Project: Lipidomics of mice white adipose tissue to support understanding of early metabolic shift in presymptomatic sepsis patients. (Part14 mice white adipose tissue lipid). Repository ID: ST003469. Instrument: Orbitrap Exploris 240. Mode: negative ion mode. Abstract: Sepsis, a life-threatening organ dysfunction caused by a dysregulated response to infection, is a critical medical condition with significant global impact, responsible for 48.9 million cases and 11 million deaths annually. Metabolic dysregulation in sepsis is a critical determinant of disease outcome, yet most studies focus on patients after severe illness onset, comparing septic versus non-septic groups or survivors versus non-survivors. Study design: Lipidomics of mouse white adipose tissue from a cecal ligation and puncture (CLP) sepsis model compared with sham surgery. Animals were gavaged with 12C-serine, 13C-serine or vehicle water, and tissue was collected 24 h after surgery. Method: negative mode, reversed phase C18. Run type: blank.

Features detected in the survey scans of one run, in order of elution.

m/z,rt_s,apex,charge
228.846,1207,3.9e4,-
381.958,1207,3.2e4,-
867.808,1207,3.1e4,-
705.821,1207,2.8e4,-
644.852,1207,2.5e4,-
773.809,1207,2.4e4,-
364.938,1207,2.4e4,-
788.778,1207,2.8e4,-
646.244,1207,2.5e4,-
204.980,1207,2.3e4,-
570.837,1208,5.5e4,-
626.253,1208,4.8e4,-
591.837,1208,3.9e4,-
301.863,1208,3.1e4,-
288.937,1208,2.8e4,-
526.219,1208,2.8e4,-
485.911,1208,2.6e4,-
405.267,1208,2.3e4,-
252.916,1209,2.8e4,-
666.060,1210,3.1e4,-
496.103,1210,3.1e4,-
383.143,1210,3.5e4,-
387.875,1210,2.7e4,-
318.952,1210,2.5e4,-
337.205,1211,2.7e4,-
458.867,1212,5.4e4,-
359.875,1212,3.8e4,-
552.822,1212,3.7e4,-
844.801,1212,3.5e4,-
588.827,1212,2.3e4,-
478.944,1212,2.3e4,-
856.767,1213,3.5e4,-
488.887,1213,2.9e4,-
776.813,1213,2.8e4,-
284.899,1213,2.6e4,-
853.760,1213,2.6e4,-
323.997,1213,4.5e4,-
840.790,1213,3.7e4,-
390.880,1213,3.1e4,-
254.101,1213,2.7e4,-
463.896,1214,3.7e4,-
422.229,1214,3.3e4,-
569.847,1214,3.2e4,-
786.791,1214,2.8e4,-
586.811,1214,2.4e4,-
501.859,1214,2.4e4,-
657.890,1214,2.2e4,-
257.919,1214,4.0e4,-
667.857,1214,3.6e4,-
228.963,1214,2.7e4,-
815.794,1215,3.5e4,-
774.799,1215,2.5e4,-
459.972,1215,2.5e4,-
515.132,1216,3.5e4,-
301.863,1216,2.8e4,-
248.969,1216,2.6e4,-
394.175,1216,2.5e4,-
384.862,1216,2.3e4,-
799.820,1216,5.3e4,-
250.982,1216,2.5e4,-
597.134,1218,4.3e4,-
516.827,1218,3.5e4,-
342.969,1218,3.4e4,-
252.916,1218,2.5e4,-
250.145,1218,4.9e4,-
637.834,1218,4.0e4,-
475.886,1218,3.7e4,-
543.846,1218,3.6e4,-
308.907,1218,3.1e4,-
735.843,1218,3.0e4,-
614.226,1218,2.3e4,-
309.895,1219,3.0e4,-
254.917,1219,2.8e4,-
340.899,1219,2.3e4,-
944.809,1219,2.2e4,-
523.850,1220,3.5e4,-
466.161,1220,3.2e4,-
725.814,1220,3.2e4,-
417.899,1220,2.9e4,-
344.135,1220,2.8e4,-
554.891,1220,2.7e4,-
624.861,1220,2.6e4,-
857.775,1220,2.5e4,-
490.824,1220,2.3e4,-
400.926,1220,2.3e4,-
842.788,1220,2.3e4,-
456.879,1220,4.6e4,-
484.834,1220,4.2e4,-
795.800,1220,4.1e4,-
286.862,1220,3.6e4,-
431.857,1220,3.0e4,-
265.887,1221,2.6e4,-
355.158,1222,4.7e4,-
599.870,1222,4.1e4,-
388.891,1222,3.3e4,-
501.859,1222,3.1e4,-
665.843,1222,3.0e4,-
436.895,1222,2.9e4,-
501.115,1222,2.4e4,-
585.829,1222,4.3e4,-
789.790,1222,3.6e4,-
629.828,1222,3.4e4,-
248.952,1222,2.9e4,-
883.782,1222,2.8e4,-
359.875,1222,2.5e4,-
561.840,1223,3.8e4,-
543.873,1223,3.2e4,-
786.789,1223,2.5e4,-
596.840,1224,3.5e4,-
318.952,1224,2.5e4,-
688.797,1224,2.4e4,-
775.831,1224,2.4e4,-
617.226,1224,2.4e4,-
475.175,1224,3.4e4,-
733.831,1224,3.1e4,-
922.817,1224,2.6e4,-
905.771,1224,2.4e4,-
717.784,1225,3.2e4,-
664.827,1225,2.7e4,-
597.856,1226,4.0e4,-
788.779,1226,3.8e4,-
383.865,1226,3.7e4,-
520.872,1226,3.3e4,-
558.811,1226,3.6e4,-
584.815,1226,3.6e4,-
934.781,1226,3.6e4,-
416.846,1226,2.9e4,-
288.858,1226,2.6e4,-
828.760,1226,2.2e4,-
796.815,1227,3.7e4,-
353.200,1227,3.6e4,-
341.109,1227,3.1e4,-
250.965,1227,2.6e4,-
543.162,1227,2.6e4,-
803.832,1227,2.6e4,-
485.911,1227,2.6e4,-
431.856,1227,2.4e4,-
437.892,1228,2.6e4,-
697.816,1228,2.4e4,-
837.785,1228,3.4e4,-
452.884,1228,2.7e4,-
511.883,1228,2.6e4,-
505.880,1228,2.3e4,-
252.916,1228,2.2e4,-
381.958,1229,2.9e4,-
785.775,1229,2.6e4,-
531.883,1230,4.5e4,-
707.844,1230,4.5e4,-
760.778,1230,3.3e4,-
545.187,1230,3.2e4,-
620.845,1230,2.6e4,-
576.175,1230,2.5e4,-
631.822,1230,2.2e4,-
622.877,1230,2.2e4,-
611.832,1230,3.8e4,-
594.168,1230,3.5e4,-
478.944,1230,3.5e4,-
864.802,1230,3.4e4,-
649.513,1230,2.9e4,-
322.904,1230,2.8e4,-
344.135,1230,2.6e4,-
390.880,1230,2.6e4,-
344.997,1230,2.5e4,-
649.796,1230,2.3e4,-
258.916,1231,4.4e4,-
776.813,1231,3.9e4,-
384.862,1231,3.7e4,-
508.878,1231,3.0e4,-
449.312,1231,2.6e4,-
253.965,1231,2.4e4,-
342.007,1231,2.2e4,-
419.319,1232,4.4e4,-
410.956,1232,2.9e4,-
295.955,1232,2.4e4,-
719.866,1232,2.4e4,-
581.526,1232,2.6e4,-
394.175,1232,2.4e4,-
543.846,1233,3.2e4,-
274.982,1233,3.1e4,-
265.886,1233,2.9e4,-
293.885,1233,2.8e4,-
628.796,1233,2.5e4,-
534.156,1233,2.4e4,-
871.814,1233,2.2e4,-
721.803,1234,4.3e4,-
427.862,1234,3.1e4,-
646.243,1234,2.6e4,-
996.822,1234,2.5e4,-
277.067,1234,2.5e4,-
496.103,1234,2.4e4,-
320.903,1234,2.3e4,-
380.159,1234,3.1e4,-
770.865,1234,2.9e4,-
524.866,1235,4.4e4,-
876.822,1235,4.4e4,-
349.912,1235,2.7e4,-
501.860,1235,2.5e4,-
599.870,1236,3.5e4,-
447.918,1236,2.6e4,-
576.864,1236,2.5e4,-
